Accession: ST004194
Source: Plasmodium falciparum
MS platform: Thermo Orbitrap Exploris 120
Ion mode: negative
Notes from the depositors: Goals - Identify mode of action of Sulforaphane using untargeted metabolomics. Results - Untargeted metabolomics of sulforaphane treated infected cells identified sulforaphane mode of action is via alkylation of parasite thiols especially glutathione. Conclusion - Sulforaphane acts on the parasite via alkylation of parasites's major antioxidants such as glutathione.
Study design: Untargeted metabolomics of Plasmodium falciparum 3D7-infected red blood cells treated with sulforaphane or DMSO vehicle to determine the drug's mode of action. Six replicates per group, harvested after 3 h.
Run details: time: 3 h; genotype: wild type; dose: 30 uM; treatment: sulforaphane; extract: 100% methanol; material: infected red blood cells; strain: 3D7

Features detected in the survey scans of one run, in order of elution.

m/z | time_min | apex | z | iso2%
305.045 | 11.25 | 1.6e5 | - | -
103.999 | 11.25 | 1.5e5 | - | -
842.298 | 11.25 | 1.4e5 | - | -
570.137 | 11.25 | 1.0e5 | - | -
149.009 | 11.25 | 1.0e5 | - | -
247.040 | 11.25 | 8.6e4 | - | -
311.223 | 11.25 | 7.7e4 | - | -
744.540 | 11.25 | 7.2e4 | - | -
134.866 | 11.27 | 3.3e5 | - | -
147.043 | 11.27 | 2.4e5 | - | -
824.551 | 11.27 | 2.2e5 | 1 | -
146.040 | 11.27 | 2.1e5 | - | -
245.043 | 11.27 | 2.1e5 | - | -
293.099 | 11.27 | 1.8e5 | - | -
146.052 | 11.27 | 1.5e5 | - | -
387.070 | 11.27 | 1.2e5 | - | -
175.061 | 11.27 | 1.1e5 | - | -
792.155 | 11.27 | 1.0e5 | - | -
498.135 | 11.27 | 9.2e4 | - | -
248.046 | 11.27 | 9.1e4 | - | -
794.548 | 11.27 | 7.8e4 | - | -
146.049 | 11.28 | 4.8e5 | - | -
300.120 | 11.28 | 4.5e5 | 1 | -
487.100 | 11.28 | 2.5e5 | - | -
203.056 | 11.28 | 2.3e5 | - | -
476.165 | 11.28 | 2.3e5 | - | -
609.088 | 11.28 | 1.8e5 | - | -
146.050 | 11.30 | 6.1e5 | - | -
273.038 | 11.30 | 4.6e5 | - | -
558.065 | 11.30 | 1.5e5 | - | -
498.147 | 11.30 | 1.3e5 | - | -
526.077 | 11.30 | 1.1e5 | - | -
154.933 | 11.30 | 9.7e4 | - | -
249.027 | 11.30 | 9.0e4 | - | -
215.044 | 11.30 | 7.9e4 | - | -
229.072 | 11.30 | 6.9e4 | - | -
265.083 | 11.31 | 6.7e5 | 1 | -
423.208 | 11.31 | 6.2e5 | 1 | -
203.067 | 11.31 | 6.1e5 | - | -
185.057 | 11.31 | 6.1e5 | - | -
148.050 | 11.31 | 5.7e5 | - | -
717.478 | 11.31 | 5.3e5 | - | -
246.058 | 11.31 | 4.7e5 | - | -
215.027 | 11.31 | 4.2e5 | - | -
487.288 | 11.31 | 3.5e5 | - | -
247.059 | 11.31 | 3.2e5 | - | -
146.051 | 11.31 | 2.8e5 | - | -
319.007 | 11.31 | 1.8e5 | - | -
616.198 | 11.31 | 1.5e5 | - | -
84.009 | 11.31 | 1.5e5 | - | -
272.054 | 11.31 | 1.5e5 | - | -
327.181 | 11.31 | 1.2e5 | - | -
146.035 | 11.31 | 1.1e5 | - | -
649.376 | 11.31 | 1.0e5 | - | -
347.075 | 11.31 | 1.0e5 | - | -
487.260 | 11.31 | 7.9e4 | - | -
215.056 | 11.31 | 7.8e4 | - | -
300.049 | 11.31 | 6.6e4 | - | -
597.387 | 11.33 | 7.1e5 | - | -
272.089 | 11.33 | 3.2e5 | - | -
197.055 | 11.33 | 2.5e5 | - | -
433.132 | 11.33 | 2.2e5 | - | -
501.126 | 11.33 | 1.5e5 | - | -
436.230 | 11.33 | 1.4e5 | - | -
229.108 | 11.33 | 1.3e5 | - | -
612.125 | 11.33 | 1.3e5 | - | -
424.237 | 11.33 | 1.1e5 | - | -
517.100 | 11.33 | 1.0e5 | - | -
93.021 | 11.33 | 9.7e4 | - | -
279.180 | 11.33 | 7.5e4 | - | -
286.105 | 11.33 | 7.3e4 | - | -
146.042 | 11.34 | 5.2e5 | - | -
525.074 | 11.34 | 4.1e5 | - | -
422.215 | 11.34 | 3.3e5 | - | -
205.072 | 11.34 | 2.2e5 | - | -
634.154 | 11.34 | 2.0e5 | - | -
468.128 | 11.34 | 1.6e5 | - | -
817.220 | 11.34 | 1.4e5 | - | -
664.152 | 11.34 | 1.3e5 | - | -
375.134 | 11.34 | 1.3e5 | - | -
419.107 | 11.34 | 1.0e5 | - | -
357.134 | 11.34 | 1.0e5 | - | -
247.083 | 11.34 | 1.0e5 | - | -
146.056 | 11.34 | 9.8e4 | - | -
595.058 | 11.34 | 9.4e4 | - | -
233.067 | 11.34 | 9.4e4 | - | -
438.253 | 11.34 | 9.0e4 | - | -
321.004 | 11.34 | 8.2e4 | - | -
305.216 | 11.36 | 4.2e5 | 1 | -
242.151 | 11.36 | 2.8e5 | - | -
146.054 | 11.36 | 1.6e5 | - | -
215.042 | 11.36 | 1.5e5 | - | -
293.010 | 11.36 | 1.2e5 | - | -
452.135 | 11.36 | 1.2e5 | - | -
387.240 | 11.36 | 1.1e5 | - | -
188.068 | 11.36 | 1.0e5 | - | -
718.481 | 11.36 | 1.0e5 | - | -
487.271 | 11.36 | 8.4e4 | - | -
698.079 | 11.36 | 7.2e4 | - | -
473.084 | 11.36 | 7.2e4 | - | -
204.004 | 11.37 | 4.6e5 | - | -
193.065 | 11.37 | 4.5e5 | - | -
173.045 | 11.37 | 4.1e5 | - | -
330.156 | 11.37 | 2.7e5 | - | -
79.387 | 11.37 | 2.6e5 | - | -
647.380 | 11.37 | 2.0e5 | 1 | -
90.028 | 11.37 | 1.8e5 | - | -
248.054 | 11.37 | 1.7e5 | - | -
417.180 | 11.37 | 1.6e5 | - | -
939.642 | 11.37 | 1.2e5 | 1 | 62
651.142 | 11.37 | 1.1e5 | - | -
337.063 | 11.37 | 1.1e5 | - | -
612.406 | 11.37 | 1.0e5 | - | -
283.030 | 11.37 | 1.0e5 | - | -
290.099 | 11.37 | 8.9e4 | - | -
955.689 | 11.37 | 7.7e4 | - | -
79.276 | 11.39 | 7.6e5 | - | -
167.837 | 11.39 | 6.4e5 | - | -
248.984 | 11.39 | 6.2e5 | - | -
158.847 | 11.39 | 5.2e5 | - | -
220.971 | 11.39 | 5.0e5 | - | -
331.150 | 11.39 | 4.8e5 | 1 | -
174.041 | 11.39 | 4.6e5 | - | -
132.900 | 11.39 | 4.2e5 | - | -
358.036 | 11.39 | 3.7e5 | - | -
288.084 | 11.39 | 2.9e5 | - | -
166.833 | 11.39 | 2.7e5 | - | -
137.892 | 11.39 | 2.7e5 | - | -
239.077 | 11.39 | 2.2e5 | - | -
437.224 | 11.39 | 1.7e5 | - | -
161.842 | 11.39 | 1.7e5 | - | -
308.099 | 11.39 | 1.6e5 | - | -
186.041 | 11.39 | 1.6e5 | - | -
305.065 | 11.39 | 1.4e5 | - | -
98.025 | 11.39 | 1.3e5 | - | -
215.092 | 11.39 | 1.3e5 | - | -
265.148 | 11.39 | 1.2e5 | - | -
139.007 | 11.39 | 1.1e5 | - | -
481.086 | 11.39 | 1.1e5 | - | -
202.960 | 11.39 | 1.1e5 | - | -
411.091 | 11.39 | 1.0e5 | - | -
367.065 | 11.39 | 9.9e4 | - | -
112.052 | 11.39 | 9.1e4 | - | -
652.136 | 11.39 | 8.3e4 | - | -
188.072 | 11.39 | 8.3e4 | - | -
213.186 | 11.39 | 7.1e4 | - | -
133.051 | 11.39 | 6.8e4 | - | -
194.906 | 11.40 | 6.5e5 | - | -
154.062 | 11.40 | 6.3e5 | - | -
217.037 | 11.40 | 6.0e5 | - | -
435.227 | 11.40 | 5.2e5 | - | -
208.935 | 11.40 | 4.4e5 | - | -
196.811 | 11.40 | 4.2e5 | - | -
215.040 | 11.40 | 4.0e5 | - | -
334.034 | 11.40 | 3.1e5 | - | -
212.963 | 11.40 | 3.1e5 | - | -
191.056 | 11.40 | 3.0e5 | - | -
478.090 | 11.40 | 2.5e5 | - | -
351.070 | 11.40 | 2.4e5 | - | -
177.845 | 11.40 | 2.3e5 | - | -
264.058 | 11.40 | 2.2e5 | - | -
99.926 | 11.40 | 2.2e5 | - | -
246.978 | 11.40 | 2.1e5 | - | -
79.498 | 11.40 | 2.1e5 | - | -
206.001 | 11.40 | 2.0e5 | - | -
221.155 | 11.40 | 2.0e5 | - | -
228.081 | 11.40 | 1.9e5 | - | -
179.842 | 11.40 | 1.8e5 | - | -
354.072 | 11.40 | 1.7e5 | - | -
125.018 | 11.40 | 1.4e5 | - | -
227.093 | 11.40 | 1.4e5 | - | -
309.171 | 11.40 | 1.3e5 | - | -
506.047 | 11.40 | 1.2e5 | - | -
213.077 | 11.40 | 1.2e5 | - | -
272.063 | 11.40 | 1.2e5 | - | -
400.095 | 11.40 | 1.0e5 | - | -
216.051 | 11.40 | 9.9e4 | - | -
440.082 | 11.40 | 9.9e4 | - | -
488.162 | 11.40 | 9.8e4 | - | -
659.114 | 11.40 | 9.0e4 | - | -
192.991 | 11.40 | 8.7e4 | - | -
185.045 | 11.40 | 8.3e4 | - | -
503.069 | 11.40 | 7.8e4 | - | -
219.051 | 11.40 | 7.7e4 | - | -
326.961 | 11.40 | 7.4e4 | - | -
221.970 | 11.40 | 6.6e4 | - | -
215.038 | 11.42 | 3.6e5 | - | -
273.073 | 11.42 | 3.3e5 | - | -
290.044 | 11.42 | 3.2e5 | - | -
470.084 | 11.42 | 2.8e5 | - | -
340.041 | 11.42 | 2.6e5 | - | -
127.051 | 11.42 | 2.4e5 | - | -
181.039 | 11.42 | 1.9e5 | - | -
303.049 | 11.42 | 1.8e5 | - | -
373.224 | 11.42 | 1.4e5 | - | -
307.166 | 11.42 | 1.2e5 | - | -
329.249 | 11.42 | 1.0e5 | - | -
661.395 | 11.42 | 1.0e5 | - | -
211.098 | 11.42 | 9.2e4 | - | -
449.198 | 11.42 | 8.5e4 | - | -
